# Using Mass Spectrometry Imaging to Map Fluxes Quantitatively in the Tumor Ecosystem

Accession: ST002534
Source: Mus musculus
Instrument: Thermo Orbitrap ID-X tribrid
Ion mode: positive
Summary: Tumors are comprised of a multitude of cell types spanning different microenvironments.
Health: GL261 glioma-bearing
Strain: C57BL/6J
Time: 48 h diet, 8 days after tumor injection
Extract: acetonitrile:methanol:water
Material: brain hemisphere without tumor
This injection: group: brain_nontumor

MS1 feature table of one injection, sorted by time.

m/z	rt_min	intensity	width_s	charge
250.119	5.40	1.5e4	9	-
86.096	5.40	1.4e4	18	-
162.100	5.43	3.8e4	11	-
494.197	5.43	3.4e4	9	-
148.060	5.43	1.6e4	17	-
162.731	5.43	1.4e4	15	-
173.476	5.46	6.8e4	17	-
80.049	5.46	3.5e4	11	-
103.956	5.46	2.5e4	19	-
138.091	5.46	2.4e4	22	-
248.113	5.46	1.9e4	13	-
158.154	5.46	1.6e4	33	-
161.130	5.46	1.3e4	7	-
147.114	5.46	1.1e4	9	-
161.092	5.46	1.0e4	11	-
123.100	5.46	8.0e3	32	-
295.113	5.49	6.9e4	13	-
194.085	5.49	4.1e4	15	-
87.044	5.49	3.2e4	11	-
285.129	5.49	2.8e4	11	-
202.180	5.49	2.5e4	79	-
93.040	5.49	2.5e4	13	-
321.150	5.49	2.4e4	7	-
354.126	5.49	1.7e4	9	-
256.081	5.49	1.6e4	7	-
283.122	5.49	1.6e4	7	-
203.085	5.49	1.5e4	45	-
176.091	5.49	1.5e4	5	-
360.362	5.49	1.3e4	18	-
303.139	5.49	1.3e4	11	-
122.027	5.49	1.1e4	13	-
301.133	5.49	9.5e3	7	-
166.053	5.52	6.1e4	9	-
166.053	5.52	5.5e4	14	-
104.069	5.52	4.6e4	5	-
314.085	5.52	3.9e4	11	-
393.330	5.52	3.6e4	16	-
190.107	5.52	3.5e4	24	-
343.132	5.52	2.6e4	9	-
322.107	5.52	2.3e4	9	-
328.127	5.52	1.2e4	5	-
203.139	5.52	1.2e4	13	-
351.079	5.52	7.0e3	7	-
123.964	5.55	7.1e4	18	-
177.039	5.55	4.0e4	7	-
348.069	5.55	2.4e4	11	-
327.124	5.55	2.4e4	9	-
237.911	5.55	1.9e4	16	-
263.002	5.55	1.8e4	9	-
326.120	5.55	1.5e4	7	-
192.050	5.55	1.4e4	7	-
147.984	5.55	1.4e4	13	-
210.899	5.55	1.3e4	11	-
130.050	5.55	1.2e4	11	-
149.027	5.55	1.2e4	9	-
341.125	5.55	9.6e3	11	-
357.213	5.55	8.4e3	13	-
141.018	5.55	7.9e3	7	-
240.142	5.55	5.2e3	9	-
194.066	5.58	5.5e4	7	-
380.972	5.58	4.8e4	13	1
176.092	5.58	4.6e4	11	-
361.057	5.58	4.6e4	7	-
383.039	5.58	4.0e4	9	-
376.017	5.58	3.7e4	13	-
103.956	5.58	3.3e4	7	-
199.021	5.58	3.2e4	11	-
375.053	5.58	2.9e4	11	-
340.980	5.58	2.8e4	9	-
202.180	5.58	2.3e4	33	-
308.091	5.58	2.3e4	30	-
167.048	5.58	2.1e4	11	-
261.058	5.58	2.0e4	14	-
130.159	5.58	1.8e4	11	-
368.082	5.58	1.8e4	7	-
176.971	5.58	1.8e4	43	-
95.060	5.58	1.7e4	15	-
373.038	5.58	1.5e4	9	-
379.976	5.58	1.5e4	11	-
354.976	5.58	1.3e4	9	-
360.061	5.58	1.2e4	7	-
302.995	5.58	1.2e4	11	-
298.039	5.58	1.2e4	11	-
351.056	5.58	1.1e4	11	-
461.017	5.58	1.1e4	7	-
453.995	5.58	1.0e4	11	-
382.043	5.58	9.4e3	7	-
375.021	5.58	9.3e3	7	-
291.069	5.58	9.2e3	20	-
318.025	5.58	8.6e3	9	-
250.051	5.58	8.2e3	24	-
314.111	5.58	8.2e3	22	-
95.013	5.58	8.0e3	9	-
226.180	5.58	7.1e3	9	-
214.995	5.58	6.5e3	11	-
396.027	5.58	6.4e3	11	-
262.006	5.58	6.3e3	9	-
237.006	5.58	6.3e3	7	-
145.979	5.58	6.2e3	11	-
296.043	5.58	5.9e3	11	-
616.176	5.58	5.1e3	22	-
257.149	5.58	4.8e3	13	-
198.123	5.58	4.3e3	17	-
202.228	5.58	4.2e3	22	-
314.983	5.58	4.1e3	9	-
193.099	5.58	4.0e3	9	-
122.081	5.58	3.4e3	22	-
168.069	5.58	3.1e3	22	-
234.077	5.61	6.5e4	24	-
118.086	5.61	5.1e4	14	-
217.155	5.61	2.9e4	11	-
175.107	5.61	2.3e4	7	-
276.999	5.61	2.1e4	9	-
219.995	5.61	1.9e4	14	-
120.066	5.61	1.6e4	9	-
100.076	5.61	1.5e4	20	-
86.060	5.61	1.5e4	11	-
312.105	5.61	1.2e4	24	-
199.180	5.61	7.3e3	22	-
142.086	5.61	6.8e3	11	-
236.938	5.61	6.6e3	22	-
206.154	5.61	5.8e3	24	-
210.085	5.61	4.9e3	11	-
231.097	5.61	4.4e3	11	-
211.088	5.64	4.4e4	13	-
148.060	5.64	2.7e4	26	-
194.104	5.64	1.5e4	9	-
246.145	5.64	1.5e4	11	-
248.152	5.64	1.3e4	14	-
132.102	5.64	1.3e4	22	-
192.097	5.64	1.1e4	11	-
193.100	5.64	9.8e3	9	-
393.040	5.64	8.9e3	9	-
233.113	5.64	8.3e3	9	-
102.055	5.64	7.6e3	14	-
139.050	5.64	6.9e3	11	-
130.086	5.64	6.8e3	22	-
191.094	5.64	5.4e3	9	-
332.185	5.64	5.1e3	9	-
236.977	5.64	4.6e3	13	-
260.197	5.64	4.3e3	20	-
175.108	5.67	6.9e4	9	1
268.104	5.67	6.2e4	15	1
127.073	5.67	4.8e4	18	-
277.089	5.67	3.2e4	11	-
88.112	5.67	2.6e4	28	-
112.051	5.67	2.4e4	23	-
137.046	5.67	2.1e4	9	-
171.110	5.67	2.0e4	35	-
273.121	5.67	2.0e4	9	-
206.130	5.67	1.2e4	7	-
132.066	5.67	1.0e4	11	-
86.096	5.67	9.9e3	17	-
189.123	5.67	9.6e3	21	-
106.052	5.67	9.4e3	7	-
205.068	5.67	8.0e3	17	-
74.096	5.67	7.3e3	15	-
120.084	5.67	6.8e3	11	-
283.042	5.67	6.0e3	13	-
70.065	5.67	6.0e3	9	-
120.081	5.67	5.8e3	26	-
84.081	5.67	5.6e3	7	-
195.122	5.67	5.2e3	16	-
363.090	5.67	4.7e3	13	-
236.076	5.67	4.6e3	19	-
222.149	5.67	4.4e3	19	-
107.060	5.67	4.0e3	13	-
295.151	5.70	4.1e4	11	1
105.045	5.70	3.7e4	38	-
267.092	5.70	3.2e4	11	-
80.049	5.70	2.9e4	30	-
265.085	5.70	2.8e4	13	-
294.148	5.70	2.8e4	9	-
221.003	5.70	1.9e4	20	-
293.145	5.70	1.8e4	11	-
90.091	5.70	1.6e4	26	-
268.095	5.70	1.3e4	11	-
292.141	5.70	1.2e4	9	-
266.088	5.70	1.0e4	11	-
112.076	5.70	9.8e3	11	-
213.037	5.70	9.1e3	7	-
365.174	5.70	7.3e3	9	-
290.135	5.70	6.1e3	9	-
92.032	5.70	5.4e3	26	-
291.138	5.70	5.4e3	7	-
290.100	5.70	5.2e3	11	-
148.097	5.70	5.1e3	15	-
117.066	5.70	4.7e3	7	-
325.108	5.70	4.6e3	7	-
156.102	5.70	4.6e3	15	-
125.071	5.70	4.5e3	19	-
129.102	5.70	4.1e3	15	-
324.104	5.70	3.8e3	9	-
529.905	5.70	3.8e3	9	-
415.211	5.70	2.8e3	13	-
176.128	5.73	1.2e4	8	-
130.050	5.73	1.1e4	17	-
198.076	5.73	1.0e4	13	-
456.883	5.73	3.6e3	11	-
190.067	5.73	2.7e3	15	-
